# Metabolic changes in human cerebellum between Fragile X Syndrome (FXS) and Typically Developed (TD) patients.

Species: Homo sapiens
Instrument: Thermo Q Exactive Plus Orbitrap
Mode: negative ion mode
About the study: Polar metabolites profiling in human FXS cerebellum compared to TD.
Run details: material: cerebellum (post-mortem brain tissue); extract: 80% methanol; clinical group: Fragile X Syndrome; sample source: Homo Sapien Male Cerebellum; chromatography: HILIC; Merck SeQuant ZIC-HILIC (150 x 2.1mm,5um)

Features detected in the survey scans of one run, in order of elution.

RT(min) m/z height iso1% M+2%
11.07 214.870 4.0e4 - -
11.07 134.915 3.3e4 - -
11.07 199.850 2.6e4 - -
11.07 112.050 2.0e4 - -
11.08 338.795 2.4e4 - -
11.10 196.885 1.2e5 - -
11.10 158.934 6.6e4 - -
11.10 194.927 5.2e4 - -
11.10 138.970 4.9e4 - -
11.10 74.992 3.8e4 - -
11.10 442.017 3.7e4 22 -
11.10 340.796 3.3e4 14 -
11.10 247.057 2.9e4 - -
11.10 218.852 2.9e4 - -
11.10 174.908 2.4e4 - -
11.10 238.891 2.3e4 - -
11.10 334.798 2.3e4 - -
11.10 250.857 2.2e4 - -
11.10 276.855 2.2e4 - -
11.10 162.913 2.0e4 - -
11.10 308.048 2.0e4 - -
11.10 93.016 2.0e4 - -
11.10 236.878 2.7e4 - -
11.10 250.847 2.0e4 - -
11.15 130.040 2.6e4 - -
11.15 115.050 2.0e4 - -
11.17 78.958 1.2e5 - -
11.17 169.086 2.6e4 - -
11.17 144.915 2.0e4 - -
11.20 129.018 2.8e4 - -
11.20 127.039 2.4e4 - -
11.20 151.039 2.1e4 - -
11.24 136.918 4.8e4 - -
11.24 116.932 3.6e4 - -
11.24 173.008 2.8e4 - -
11.24 118.040 2.7e4 - -
11.24 152.071 2.5e4 - -
11.24 150.066 2.3e4 - -
11.27 134.894 1.8e5 - -
11.29 97.028 3.3e4 - -
11.29 216.928 2.0e4 - -
11.32 92.928 1.8e5 - -
11.32 146.965 1.6e5 - -
11.34 182.931 2.3e4 - -
11.34 141.055 1.9e4 - -
11.37 116.923 3.0e4 - -
11.39 604.071 3.4e4 22 -
11.39 210.892 2.5e4 - -
11.39 97.028 2.1e4 - -
11.42 129.055 1.3e5 - -
11.42 91.029 7.3e4 - -
11.42 131.035 6.7e4 - -
11.42 150.066 5.5e4 - -
11.42 124.050 5.3e4 - -
11.42 118.040 4.4e4 - -
11.42 107.024 4.2e4 - -
11.42 116.931 3.6e4 - -
11.42 198.078 3.5e4 - -
11.42 115.919 2.9e4 - -
11.42 213.149 2.7e4 - -
11.42 146.071 2.6e4 - -
11.42 214.879 2.6e4 - -
11.42 192.853 2.3e4 - -
11.42 126.055 2.3e4 - -
11.42 146.035 2.2e4 - -
11.42 127.039 2.0e4 - -
11.44 84.008 1.7e5 - -
11.44 87.044 1.2e5 - -
11.44 150.001 2.5e4 - -
11.44 126.030 2.5e4 - -
11.44 151.050 2.4e4 - -
11.44 171.897 2.1e4 - -
11.44 190.848 2.0e4 - -
11.46 116.930 5.4e4 - -
11.46 72.008 2.3e4 - -
11.46 110.999 2.2e4 - -
11.46 220.887 2.1e4 - -
11.49 91.029 7.9e4 - -
11.49 224.915 2.5e4 - -
11.56 148.051 1.5e5 - -
11.56 129.055 1.3e5 - -
11.56 122.035 1.2e5 - -
11.56 98.023 1.1e5 - -
11.56 163.062 1.1e5 - -
11.56 92.024 9.4e4 - -
11.56 107.024 7.7e4 - -
11.56 120.056 7.6e4 - -
11.56 133.051 6.1e4 - -
11.56 125.034 4.5e4 - -
11.56 93.008 4.2e4 - -
11.56 160.051 4.1e4 - -
11.56 216.089 3.8e4 - -
11.56 111.055 3.7e4 - -
11.56 173.046 3.6e4 - -
11.56 190.073 3.4e4 - -
11.56 201.077 2.9e4 - -
11.56 228.089 2.7e4 - -
11.56 225.089 2.0e4 - -
11.58 84.008 1.7e5 - -
11.58 83.024 1.5e5 - -
